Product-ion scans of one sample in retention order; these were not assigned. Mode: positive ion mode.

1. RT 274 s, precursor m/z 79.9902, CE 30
53.0392;1.000
53.0029;0.422
63.9986;0.208
64.9542;0.201

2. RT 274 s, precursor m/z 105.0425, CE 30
79.0548;1.000
64.9176;0.828
53.9356;0.773

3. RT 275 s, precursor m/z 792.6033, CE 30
130.1590;1.000
74.0969;0.023
184.0730;0.022
57.0705;0.018
72.0813;0.014

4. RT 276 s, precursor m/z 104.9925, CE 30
86.9822;1.000
66.0586;0.945

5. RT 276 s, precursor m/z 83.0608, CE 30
83.0608;1.000
56.0501;0.045
55.0549;0.007

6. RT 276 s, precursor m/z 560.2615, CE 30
560.2619;1.000

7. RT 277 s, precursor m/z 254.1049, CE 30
174.1487;1.000
254.1053;0.442
156.1381;0.011

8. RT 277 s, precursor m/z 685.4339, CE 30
685.4347;1.000
670.4124;0.005

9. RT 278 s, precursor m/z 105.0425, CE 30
85.8915;1.000
93.5686;0.950
55.3112;0.910
72.3146;0.899
53.7132;0.791

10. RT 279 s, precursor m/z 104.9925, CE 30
86.7375;1.000
58.5638;0.997
74.2060;0.997
56.3836;0.872
84.9515;0.848
55.5342;0.844
101.4446;0.834

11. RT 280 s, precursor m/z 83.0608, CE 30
83.0608;1.000
56.0501;0.038

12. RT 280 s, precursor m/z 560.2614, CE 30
560.2620;1.000
560.5151;0.006

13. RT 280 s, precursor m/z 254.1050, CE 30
174.1487;1.000
254.1052;0.455
156.1380;0.012

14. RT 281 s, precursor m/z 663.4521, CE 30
495.2651;1.000
439.2025;0.399
551.3276;0.160
383.1399;0.068
57.0705;0.029

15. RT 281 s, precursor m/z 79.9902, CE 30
53.0392;1.000
53.0029;0.585

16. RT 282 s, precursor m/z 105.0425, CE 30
85.8087;1.000
94.1195;0.993
61.5946;0.943
76.8397;0.942
58.7991;0.941
60.5103;0.924

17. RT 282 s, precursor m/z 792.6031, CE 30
130.1590;1.000
74.0970;0.022
184.0731;0.019
57.0705;0.017
72.0813;0.011

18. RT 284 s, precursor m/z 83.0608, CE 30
83.0608;1.000
56.0501;0.031

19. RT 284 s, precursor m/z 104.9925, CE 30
101.7006;1.000
54.7418;0.996

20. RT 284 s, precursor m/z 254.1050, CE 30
174.1487;1.000
254.1053;0.471
156.1381;0.013

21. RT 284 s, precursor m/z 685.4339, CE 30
685.4343;1.000
670.4126;0.006

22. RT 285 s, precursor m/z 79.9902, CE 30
53.0392;1.000
57.0653;0.211

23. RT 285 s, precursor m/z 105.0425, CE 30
95.0820;1.000
87.9249;0.861
92.0571;0.840

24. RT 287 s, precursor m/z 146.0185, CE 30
86.0967;1.000
61.0112;0.473
93.0465;0.416
81.0139;0.362
70.8924;0.347
67.0261;0.340
91.9193;0.338

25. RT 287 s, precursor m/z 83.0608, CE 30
83.0608;1.000
56.0501;0.038

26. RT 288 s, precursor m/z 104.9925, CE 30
57.8812;1.000
75.2784;0.999
93.1687;0.951
57.8572;0.919
101.2517;0.891
68.3969;0.861
76.8749;0.793

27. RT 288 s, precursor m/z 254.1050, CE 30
174.1487;1.000
254.1053;0.464
156.1380;0.013

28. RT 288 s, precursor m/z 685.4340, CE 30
685.4347;1.000

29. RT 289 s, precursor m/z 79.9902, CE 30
53.0393;1.000

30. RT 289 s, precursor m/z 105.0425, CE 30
79.0073;1.000
68.9979;0.965
80.9220;0.930
61.8991;0.852

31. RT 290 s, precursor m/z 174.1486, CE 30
174.1487;1.000
130.1226;0.012

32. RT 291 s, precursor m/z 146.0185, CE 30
86.0969;1.000
114.0975;0.632

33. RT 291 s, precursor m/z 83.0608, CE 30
83.0609;1.000
56.0501;0.037

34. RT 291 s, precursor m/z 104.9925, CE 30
68.9754;1.000
85.8955;0.974
66.9190;0.927

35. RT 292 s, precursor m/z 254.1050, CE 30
174.1487;1.000
254.1053;0.485
156.1380;0.010

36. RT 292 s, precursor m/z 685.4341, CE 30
685.4345;1.000
670.4106;0.006

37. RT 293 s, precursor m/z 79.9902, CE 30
53.0392;1.000
74.0489;0.255

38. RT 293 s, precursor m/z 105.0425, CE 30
103.5312;1.000
89.6239;0.870
77.7150;0.806
50.3038;0.776
56.0839;0.773
68.3793;0.772
61.1583;0.771

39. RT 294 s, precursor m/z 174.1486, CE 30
174.1487;1.000
130.1226;0.013

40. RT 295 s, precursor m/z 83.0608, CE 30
83.0609;1.000
56.0501;0.040

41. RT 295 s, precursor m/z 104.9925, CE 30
53.8956;1.000
63.3411;0.946
65.5479;0.934
59.8653;0.880
73.6115;0.875
72.7492;0.873

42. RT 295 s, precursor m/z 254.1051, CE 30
174.1486;1.000
254.1052;0.476
156.1380;0.011

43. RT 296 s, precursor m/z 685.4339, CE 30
685.4348;1.000
670.4117;0.009

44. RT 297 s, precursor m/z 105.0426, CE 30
60.0812;1.000
98.9026;0.847
89.0749;0.787
90.1070;0.786
57.0694;0.763
62.0251;0.735

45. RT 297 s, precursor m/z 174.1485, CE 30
174.1487;1.000
130.1226;0.012

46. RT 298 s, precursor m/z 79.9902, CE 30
53.0392;1.000

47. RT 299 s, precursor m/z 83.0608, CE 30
83.0609;1.000
56.0501;0.036

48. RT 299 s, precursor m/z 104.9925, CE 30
94.0527;1.000
102.0236;0.976
56.9553;0.891
61.0848;0.883
54.9778;0.867

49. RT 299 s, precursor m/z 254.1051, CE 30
174.1487;1.000
254.1053;0.496
156.1380;0.012

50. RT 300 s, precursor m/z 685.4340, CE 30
685.4346;1.000
670.4103;0.006

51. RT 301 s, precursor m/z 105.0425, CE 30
95.6985;1.000
90.4433;0.950
77.4554;0.913
93.2996;0.852
55.1074;0.844
95.2166;0.834

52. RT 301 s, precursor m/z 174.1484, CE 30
174.1486;1.000
130.1225;0.011

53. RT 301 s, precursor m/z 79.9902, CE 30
53.0392;1.000
72.9949;0.288

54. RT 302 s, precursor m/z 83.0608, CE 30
83.0609;1.000
56.0501;0.034

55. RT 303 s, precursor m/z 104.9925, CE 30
100.0947;1.000
70.8925;0.960
74.9432;0.797

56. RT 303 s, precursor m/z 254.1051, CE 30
174.1487;1.000
254.1053;0.461
156.1381;0.012

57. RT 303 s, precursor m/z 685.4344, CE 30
685.4348;1.000
670.4131;0.005

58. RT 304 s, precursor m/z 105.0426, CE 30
59.9947;1.000
101.8668;0.905
74.9052;0.901
75.9345;0.827
64.0146;0.784

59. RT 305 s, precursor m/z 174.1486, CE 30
174.1487;1.000
130.1226;0.012

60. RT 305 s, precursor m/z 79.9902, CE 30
53.0392;1.000
53.0058;0.231

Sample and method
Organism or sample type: Mus musculus
MS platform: Thermo Q Exactive HF-X Orbitrap
Method: HILIC positive mode
Extract: acetonitrile/methanol/water 4/4/2
Material: Liver
Treatment: fed (control)
Genotype: wild type
Sample: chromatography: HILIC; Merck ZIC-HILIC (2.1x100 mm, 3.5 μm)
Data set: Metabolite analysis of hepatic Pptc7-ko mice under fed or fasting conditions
